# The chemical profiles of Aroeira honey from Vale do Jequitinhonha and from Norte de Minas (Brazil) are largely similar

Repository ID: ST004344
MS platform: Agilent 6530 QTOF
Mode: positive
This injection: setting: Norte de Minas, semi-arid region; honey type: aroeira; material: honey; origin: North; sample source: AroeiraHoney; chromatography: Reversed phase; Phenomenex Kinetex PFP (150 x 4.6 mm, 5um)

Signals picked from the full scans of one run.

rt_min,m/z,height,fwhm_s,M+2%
3.07,180.973,1.6e3,12,-
3.07,167.032,1.3e3,12,-
3.07,288.106,1.1e3,4,-
3.08,316.994,2.3e3,23,-
3.08,241.944,2.3e3,29,-
3.08,158.081,2.2e3,7,-
3.08,202.109,1.1e3,6,-
3.09,112.077,2.2e3,5,-
3.09,114.056,1.3e3,3,-
3.10,140.960,1.1e3,3,-
3.11,314.086,1.8e3,5,-
3.11,141.004,1.3e3,5,-
3.11,241.023,1.1e3,4,-
3.11,189.010,1.1e3,7,-
3.11,141.957,1.0e3,9,-
3.12,298.116,2.6e3,5,-
3.12,109.051,1.8e3,6,-
3.12,130.048,1.2e3,5,-
3.12,174.040,1.1e3,3,-
3.12,200.101,9.7e2,3,-
3.13,138.965,2.1e3,10,-
3.13,198.112,1.9e3,13,-
3.13,144.980,1.9e3,7,-
3.13,113.023,1.7e3,4,-
3.13,174.112,1.5e3,6,-
3.13,160.097,1.1e3,12,-
3.13,242.064,9.9e2,5,-
3.14,156.102,1.9e3,6,-
3.14,128.108,1.5e3,7,-
3.14,102.946,9.9e2,9,-
3.15,302.126,3.4e3,5,-
3.15,245.121,2.1e3,9,-
3.16,161.065,2.6e3,12,-
3.16,261.098,1.7e3,6,-
3.16,170.081,1.2e3,3,-
3.16,143.018,1.1e3,5,-
3.16,174.970,1.2e3,6,-
3.16,141.960,1.1e3,11,-
3.16,166.961,1.1e3,12,-
3.17,182.037,1.0e3,6,-
3.18,146.083,1.1e3,6,-
3.18,441.803,1.0e3,16,-
3.18,116.929,1.0e3,15,-
3.19,136.991,1.0e3,8,-
3.20,244.941,1.6e3,20,-
3.20,182.082,1.3e3,4,-
3.21,381.085,1.1e3,4,-
3.21,140.958,1.6e3,27,-
3.21,134.894,1.2e3,22,-
3.21,196.953,1.1e3,4,-
3.22,150.027,4.2e3,6,-
3.22,122.096,2.1e3,5,-
3.22,315.159,1.6e3,3,-
3.22,109.945,1.6e3,4,-
3.22,297.241,1.4e3,19,-
3.22,441.295,1.2e3,10,-
3.23,124.988,1.2e3,4,-
3.23,273.186,1.0e3,8,-
3.24,152.071,4.0e3,6,-
3.24,329.172,1.5e3,6,-
3.24,303.121,1.4e3,9,-
3.24,146.081,1.2e3,11,-
3.24,286.091,1.1e3,4,-
3.24,109.101,1.1e3,12,-
3.25,315.154,1.4e3,3,-
3.25,252.953,1.4e3,6,-
3.25,142.993,1.4e3,9,-
3.25,123.045,1.2e3,4,-
3.26,241.946,1.8e3,5,-
3.26,111.045,1.5e3,15,-
3.26,126.093,1.2e3,9,-
3.26,189.010,1.1e3,6,-
3.26,382.145,9.8e2,11,-
3.27,113.964,2.2e3,28,-
3.27,219.018,1.8e3,25,-
3.27,246.134,1.7e3,11,-
3.27,174.991,1.7e3,30,-
3.27,359.094,1.6e3,5,-
3.27,244.941,1.4e3,3,-
3.27,189.008,1.1e3,8,-
3.27,353.302,1.0e3,7,-
3.27,128.986,2.3e3,5,-
3.27,114.998,1.7e3,4,-
3.27,135.003,1.2e3,6,-
3.27,497.055,1.0e3,11,-
3.28,185.042,1.2e3,12,-
3.28,192.978,9.7e2,7,-
3.29,198.114,1.1e3,6,-
3.30,150.056,2.2e3,5,-
3.30,192.974,1.2e3,4,-
3.31,232.133,2.4e3,68,-
3.31,122.967,1.6e3,16,-
3.31,263.076,1.4e3,3,-
3.32,190.143,1.4e3,5,-
3.32,133.032,1.3e3,3,-
3.32,156.102,1.1e3,10,-
3.32,127.072,1.0e3,9,-
3.32,261.095,4.0e3,2,-
3.32,259.080,1.9e3,5,-
3.32,155.021,1.1e3,5,-
3.32,166.961,1.1e3,4,-
3.32,167.035,1.0e3,7,-
3.34,464.373,3.8e3,5,-
3.34,184.097,1.6e3,3,-
3.34,142.086,1.5e3,5,-
3.35,217.069,3.6e3,3,-
3.35,230.105,1.1e3,5,-
3.36,140.986,1.6e3,19,-
3.36,210.078,1.3e3,5,-
3.36,104.107,1.2e3,11,-
3.36,317.084,1.2e3,8,-
3.36,287.077,9.8e2,4,-
3.37,130.087,2.7e3,3,-
3.37,424.182,2.7e3,3,-
3.37,162.076,2.0e3,4,-
3.37,304.072,1.8e3,4,-
3.37,144.067,1.6e3,3,-
3.37,258.130,1.5e3,5,-
3.37,465.118,1.5e3,3,-
3.37,319.033,1.5e3,3,-
3.37,145.008,1.3e3,17,-
3.37,319.099,1.2e3,5,-
3.37,291.039,1.1e3,6,-
3.37,246.130,1.1e3,3,-
3.37,380.191,4.0e3,2,-
3.37,437.129,3.8e3,3,-
3.37,312.114,3.6e3,4,-
3.37,226.070,3.4e3,3,-
3.37,333.115,3.3e3,3,-
3.37,347.096,3.1e3,4,-
3.37,182.081,2.8e3,3,-
3.37,274.130,2.3e3,4,-
3.37,405.130,2.2e3,2,-
3.37,344.135,2.1e3,2,-
3.37,160.133,2.1e3,2,-
3.37,256.154,1.9e3,4,-
3.37,114.055,1.9e3,4,-
3.37,360.164,1.8e3,3,-
3.37,509.149,1.7e3,2,-
3.37,451.139,1.6e3,5,-
3.37,599.179,1.4e3,2,-
3.37,361.111,1.4e3,5,-
3.37,290.158,1.4e3,3,-
3.37,186.968,1.4e3,6,-
3.37,174.969,1.3e3,7,-
3.37,331.102,1.2e3,2,-
3.37,130.123,1.2e3,3,-
3.37,491.138,1.1e3,3,-
3.37,689.212,1.1e3,2,-
3.37,168.065,1.1e3,2,-
3.37,126.055,1.0e3,8,-
3.37,146.119,1.0e3,4,-
3.37,216.979,9.6e2,14,-
3.38,363.090,3.8e3,4,-
3.38,158.118,3.3e3,3,-
3.38,276.090,3.0e3,5,-
3.38,158.997,2.6e3,6,-
3.38,142.049,2.0e3,4,-
3.38,115.039,1.7e3,23,-
3.38,116.107,1.5e3,4,-
3.38,180.064,1.5e3,3,-
3.38,107.051,1.5e3,6,-
3.38,317.119,1.2e3,3,-
3.38,366.115,1.2e3,5,-
3.38,330.158,1.0e3,3,-
3.39,158.154,2.0e3,3,-
3.39,143.032,1.1e3,4,-
3.40,231.086,1.9e3,5,-
3.40,175.920,1.3e3,8,-
3.41,240.124,2.0e3,4,-
3.41,102.129,1.6e3,7,-
3.42,167.034,1.1e3,7,-
3.42,279.162,1.0e3,16,-
3.43,137.965,1.3e3,15,-
3.43,116.933,1.0e3,8,-
3.43,141.958,1.3e3,35,-
3.43,329.174,1.2e3,21,-
3.44,100.935,1.5e3,5,-
3.44,136.060,1.2e3,3,-
3.44,239.017,9.9e2,14,-
3.45,134.061,2.1e3,4,-
3.47,116.071,4.4e3,6,-
3.47,353.304,1.2e3,19,-
3.47,146.082,1.1e3,10,-
3.48,186.968,1.3e3,4,-
3.48,219.045,1.1e3,11,-
3.48,126.967,1.0e3,18,-
3.49,142.909,1.1e3,7,-
3.50,169.007,1.3e3,5,-
3.50,136.061,1.0e3,13,-
3.51,138.964,2.5e3,17,-
3.51,161.061,1.4e3,10,-
3.52,180.975,1.3e3,8,-
3.52,144.980,1.3e3,5,-
3.53,204.057,1.7e3,18,-
3.53,145.007,1.0e3,5,-
3.54,122.055,1.1e3,8,-
3.54,167.034,1.0e3,3,-
3.55,245.071,1.1e3,3,-
3.57,241.944,1.7e3,11,-
3.57,111.044,1.5e3,34,-
3.58,122.096,2.4e3,6,-
3.58,200.126,1.3e3,5,-
3.58,234.148,1.1e3,7,-
3.58,105.034,1.0e3,8,-
3.59,109.943,2.1e3,6,-
3.59,116.931,1.2e3,19,-
3.59,125.927,1.0e3,15,-
3.61,167.035,1.5e3,5,-
3.61,245.066,1.1e3,4,-
3.62,185.043,9.6e2,5,-
3.63,152.982,1.6e3,17,-
3.63,142.906,1.3e3,10,-
3.63,250.087,1.1e3,18,-
3.64,130.026,1.3e3,4,-
3.66,244.942,1.7e3,73,-
3.67,200.129,1.1e3,3,-
3.68,238.071,1.2e3,6,-
3.68,256.085,9.8e2,8,-
3.69,112.956,1.6e3,12,-
3.69,166.960,1.4e3,6,-
3.69,134.061,1.1e3,5,-
3.70,314.084,2.9e3,10,-
3.70,218.188,1.1e3,6,-
3.72,241.945,2.0e3,30,-
3.72,122.967,1.6e3,7,-
3.73,121.029,2.6e3,29,-
3.73,274.094,1.0e3,11,-
3.74,441.298,1.1e3,26,-
3.74,419.313,9.9e2,9,-
3.75,140.958,1.8e3,15,-
3.75,127.073,1.6e3,4,-
3.75,316.993,1.5e3,7,-
3.75,245.074,1.0e3,4,-
3.75,279.159,1.4e3,22,-
3.75,149.065,1.3e3,6,-
3.75,128.071,1.2e3,7,-
3.75,216.940,1.2e3,3,-
3.75,314.089,1.1e3,3,-
3.76,398.204,1.8e3,7,-
3.77,152.983,1.7e3,18,-
3.77,329.084,1.5e3,14,-
3.77,114.947,1.4e3,12,-
3.79,141.002,1.1e3,8,-
3.80,174.993,1.1e3,7,-
3.81,170.999,1.4e3,7,-
3.81,441.806,1.1e3,9,-
3.81,179.070,1.1e3,13,-
3.81,175.920,1.0e3,19,-
3.82,109.102,1.1e3,10,-
3.82,297.240,1.1e3,8,-
3.82,158.994,1.1e3,5,-
3.83,275.110,1.5e3,7,-
3.84,121.100,1.0e3,9,-
3.85,116.071,1.9e3,7,-
3.86,339.127,3.4e3,19,-
3.86,146.081,1.1e3,11,-
3.86,140.986,1.2e3,15,-
3.89,112.956,1.7e3,7,-
3.89,122.058,1.1e3,3,-
3.90,127.075,1.1e3,3,-
3.91,180.976,1.4e3,6,-
3.91,275.112,1.5e3,14,-
3.92,113.035,3.0e3,8,-
3.92,219.143,1.7e3,4,-
3.93,232.132,2.0e3,5,-
3.93,110.071,1.6e3,9,-
3.93,115.038,1.3e3,7,-
3.93,441.298,1.1e3,9,-
3.93,216.980,9.8e2,19,-
3.94,130.050,2.8e3,6,-
3.94,185.041,1.0e3,7,-
3.95,316.996,1.4e3,21,-
3.95,126.949,1.3e3,16,-
3.95,419.316,1.1e3,12,-
3.96,201.006,1.2e3,3,-
3.97,100.957,1.8e3,59,-
3.97,143.032,1.1e3,5,-
3.98,219.142,1.6e3,4,-
3.98,116.931,1.4e3,32,-
3.98,179.071,1.0e3,5,-
3.99,243.940,9.7e2,6,-
4.00,134.941,1.7e3,4,-
4.00,167.035,9.8e2,7,-
4.01,166.959,1.8e3,13,-
4.02,152.982,1.1e3,6,-
4.02,254.995,1.4e3,27,-
4.02,114.948,1.3e3,12,-
4.03,149.055,1.2e3,4,-
4.03,250.087,1.1e3,19,-
4.05,158.997,1.1e3,12,-
4.06,198.931,1.0e3,14,-
4.08,174.992,1.5e3,18,-
4.08,407.116,1.5e3,12,-
4.09,167.033,1.5e3,24,-
4.09,124.991,1.2e3,7,-
4.10,234.151,1.0e3,6,-
4.11,104.009,1.3e3,9,-
4.11,353.303,1.1e3,17,-
4.12,273.184,1.5e3,8,-
4.12,109.101,1.0e3,9,-
4.12,122.054,1.0e3,15,-
4.13,122.097,3.1e3,3,-
4.13,109.943,2.1e3,2,-
4.13,297.241,1.5e3,9,-
4.13,125.928,1.5e3,4,-
4.13,276.144,1.2e3,8,-
4.13,134.891,1.2e3,5,-
4.13,124.041,1.0e3,11,-
4.13,112.049,9.8e2,9,-
4.13,142.906,1.2e3,4,-
4.13,245.080,1.2e3,8,-
4.13,105.034,1.1e3,7,-
4.14,121.029,2.8e3,32,-
4.14,315.157,1.9e3,12,-
4.14,186.968,1.1e3,30,-
4.15,170.996,1.7e3,27,-
4.15,441.802,1.1e3,32,-
4.16,113.060,1.1e3,11,-
4.17,217.001,1.1e3,6,-
4.18,393.297,2.3e3,23,-
4.18,113.035,2.1e3,9,-
4.18,279.160,1.6e3,25,-
4.18,398.201,1.2e3,3,-
4.18,126.948,9.7e2,7,-
4.18,276.146,1.3e3,10,-
4.18,325.273,1.1e3,7,-
4.19,179.072,1.0e3,7,-
4.20,113.964,3.4e3,14,-
4.20,188.998,1.6e3,6,-
4.20,275.112,1.2e3,4,-
4.21,329.172,1.9e3,11,-
4.21,275.007,1.5e3,6,-
4.22,337.043,2.3e3,9,-
4.22,316.993,1.2e3,9,-
4.22,122.970,1.1e3,7,-
4.23,161.060,2.3e3,4,-
4.23,114.969,1.0e3,16,-
4.24,441.298,1.2e3,14,-
4.24,142.993,1.2e3,10,-
4.24,169.003,1.1e3,9,-
4.24,102.944,1.0e3,12,-
4.24,157.009,1.5e3,10,-
4.24,254.956,1.4e3,9,-
4.24,329.176,1.1e3,4,-
4.24,238.980,1.0e3,9,-
4.25,229.156,1.9e3,5,-
4.26,215.138,1.3e3,8,-
4.26,204.056,1.3e3,23,-
4.26,174.993,1.0e3,3,-
4.27,138.966,3.0e3,22,-
4.28,414.270,2.0e3,60,-
4.28,145.050,1.2e3,23,-
4.29,141.003,1.1e3,29,-
4.29,114.949,1.0e3,7,-
4.30,179.070,1.2e3,2,-
4.31,297.241,1.3e3,5,-
4.31,152.984,1.2e3,14,-
4.32,142.907,1.4e3,3,-
4.32,158.996,1.2e3,14,-
4.32,215.141,1.0e3,5,-
4.33,138.964,2.9e3,33,-
4.33,109.944,1.4e3,4,-
4.33,125.928,1.1e3,2,-
4.33,127.073,1.0e3,15,-
4.35,116.932,1.3e3,9,-
4.35,112.958,1.2e3,4,-
4.36,114.948,1.0e3,5,-
4.37,149.056,1.6e3,4,-
4.38,109.101,1.1e3,11,-
4.39,124.039,1.1e3,4,-
4.40,339.129,2.2e3,9,-
4.40,219.048,1.3e3,32,-
4.41,441.803,1.1e3,22,-
4.43,391.285,3.0e3,100,-
4.43,122.966,2.0e3,10,-
4.43,109.944,1.5e3,4,-
4.44,122.097,2.1e3,3,-
4.44,152.903,1.8e3,32,-
4.45,279.162,1.5e3,9,-
4.46,120.954,2.4e3,30,-
4.46,254.995,1.1e3,18,-
4.47,132.102,1.8e3,16,-
4.47,297.240,1.4e3,25,-
4.47,419.314,1.0e3,8,-
4.48,118.919,4.3e3,187,-
4.48,126.948,1.6e3,11,-
4.48,170.997,1.5e3,30,-
4.49,407.117,1.5e3,9,-
4.52,258.131,1.1e3,11,-
4.52,216.124,1.0e3,7,-
4.53,109.943,1.7e3,4,-
4.53,167.034,1.2e3,30,-
4.53,104.007,1.0e3,5,-
4.55,243.943,9.9e2,11,-
4.56,141.003,9.8e2,24,-
4.56,141.959,1.4e3,10,-
4.56,124.039,1.0e3,15,-
4.58,140.986,1.2e3,24,-
4.59,157.007,1.4e3,5,-
